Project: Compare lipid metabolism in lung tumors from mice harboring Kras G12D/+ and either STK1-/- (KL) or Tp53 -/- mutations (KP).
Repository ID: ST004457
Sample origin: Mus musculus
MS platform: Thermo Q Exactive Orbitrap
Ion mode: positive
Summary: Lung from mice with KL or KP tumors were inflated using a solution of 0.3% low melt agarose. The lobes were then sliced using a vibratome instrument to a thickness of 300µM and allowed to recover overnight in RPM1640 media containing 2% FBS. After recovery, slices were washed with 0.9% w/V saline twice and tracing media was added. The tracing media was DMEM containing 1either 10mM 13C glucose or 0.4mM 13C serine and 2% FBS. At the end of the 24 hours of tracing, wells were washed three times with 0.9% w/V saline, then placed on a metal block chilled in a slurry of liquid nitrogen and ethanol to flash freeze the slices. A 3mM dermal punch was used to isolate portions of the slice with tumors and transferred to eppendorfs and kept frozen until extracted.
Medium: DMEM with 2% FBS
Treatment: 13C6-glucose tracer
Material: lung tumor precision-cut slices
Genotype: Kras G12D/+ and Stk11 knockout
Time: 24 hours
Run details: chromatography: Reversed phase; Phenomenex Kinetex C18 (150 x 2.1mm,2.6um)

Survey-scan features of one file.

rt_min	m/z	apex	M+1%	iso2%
10.65	1463.977	4.2e6	86	53
10.65	559.520	2.2e6	-	-
10.65	1420.985	1.7e6	76	42
10.65	556.510	1.3e6	-	-
10.65	1469.996	1.1e6	83	58
10.66	564.537	7.4e6	39	-
10.66	562.530	7.0e6	51	-
10.66	566.544	5.6e6	29	-
10.66	1448.015	5.4e6	76	32
10.66	558.517	2.5e6	-	-
10.66	754.580	2.4e6	50	96
10.66	568.550	2.0e6	29	-
10.66	758.594	1.7e6	28	33
10.66	574.570	1.2e6	44	-
10.66	557.514	1.1e6	-	-
10.67	727.521	7.4e6	38	9
10.67	734.496	7.1e6	46	13
10.67	560.524	5.1e6	-	-
10.67	1459.018	3.7e6	87	43
10.67	561.527	3.1e6	-	-
10.67	780.550	2.1e6	51	-
10.67	691.540	1.8e6	-	-
10.67	752.574	1.7e6	-	-
10.67	737.555	1.5e6	-	-
10.67	743.543	1.5e6	-	-
10.67	750.566	1.4e6	57	-
10.67	686.524	1.4e6	-	-
10.67	1458.048	1.2e6	-	-
10.67	741.566	1.0e6	-	-
10.67	844.579	9.5e5	-	-
10.67	1455.039	9.2e5	86	84
10.67	679.500	7.7e6	36	-
10.67	838.559	7.7e6	55	15
10.67	1604.026	6.9e6	94	54
10.67	821.532	5.7e6	-	-
10.67	809.541	1.5e6	38	-
10.67	1621.051	1.4e6	125	59
10.67	688.531	1.2e6	-	-
10.68	803.521	1.1e7	43	14
10.68	788.675	1.1e6	-	-
10.68	1783.084	1.1e6	70	55
10.68	847.748	9.8e5	-	-
10.69	822.563	4.0e6	48	-
10.69	1766.058	3.1e6	97	53
10.69	699.543	1.9e6	41	-
10.69	587.503	1.7e6	47	-
10.69	915.609	9.8e5	55	87
10.70	608.464	3.0e6	39	-
10.70	786.513	2.8e6	-	-
10.70	1430.836	2.6e6	58	34
10.70	667.500	1.6e6	47	-
10.70	776.543	1.3e6	40	-
10.70	913.602	1.1e6	-	-
10.71	664.491	3.9e6	38	-
10.71	905.514	2.9e6	50	16
10.71	822.535	2.6e6	31	22
10.71	689.534	1.8e6	50	-
10.71	1580.026	1.8e6	88	-
10.71	1556.026	1.7e6	80	46
10.71	782.569	1.6e6	43	-
10.71	555.292	1.5e6	25	-
10.71	909.588	1.2e6	59	-
10.71	753.576	1.0e6	-	-
10.72	746.532	4.9e6	37	-
10.72	779.522	3.6e6	39	-
10.72	1742.057	2.4e6	106	52
10.72	750.506	2.2e6	40	-
10.72	753.516	1.8e6	37	-
10.72	583.507	1.2e6	34	-
10.72	872.576	1.1e6	69	107
10.73	755.521	4.4e6	53	20
10.73	737.511	4.4e6	-	-
10.73	773.532	3.1e6	55	-
10.73	1718.058	2.5e6	120	56
10.73	616.560	1.5e6	-	-
10.73	857.515	1.2e6	-	-
10.73	761.542	1.0e6	43	53
10.73	758.569	9.8e5	66	-
10.74	855.569	5.8e6	44	16
10.74	838.542	4.1e6	44	14
10.74	614.553	2.2e6	53	-
10.74	790.560	2.2e6	55	-
10.74	885.587	1.4e6	59	66
10.74	613.550	1.3e6	-	-
10.74	843.538	1.3e6	52	-
10.74	770.533	1.2e6	-	-
10.74	1694.058	1.2e6	103	90
10.74	889.602	1.1e6	-	-
10.74	569.218	9.1e5	-	-
10.74	688.490	3.2e6	41	-
10.74	612.546	1.9e6	-	-
10.74	944.769	1.6e6	-	-
10.74	891.609	1.5e6	51	71
10.74	881.515	1.5e6	45	-
10.74	868.563	1.1e6	50	71
10.74	1671.062	9.6e5	56	-
10.75	774.563	5.4e6	46	-
10.75	715.550	1.6e6	46	-
10.75	853.538	1.1e6	47	-
10.75	888.574	1.1e6	69	-
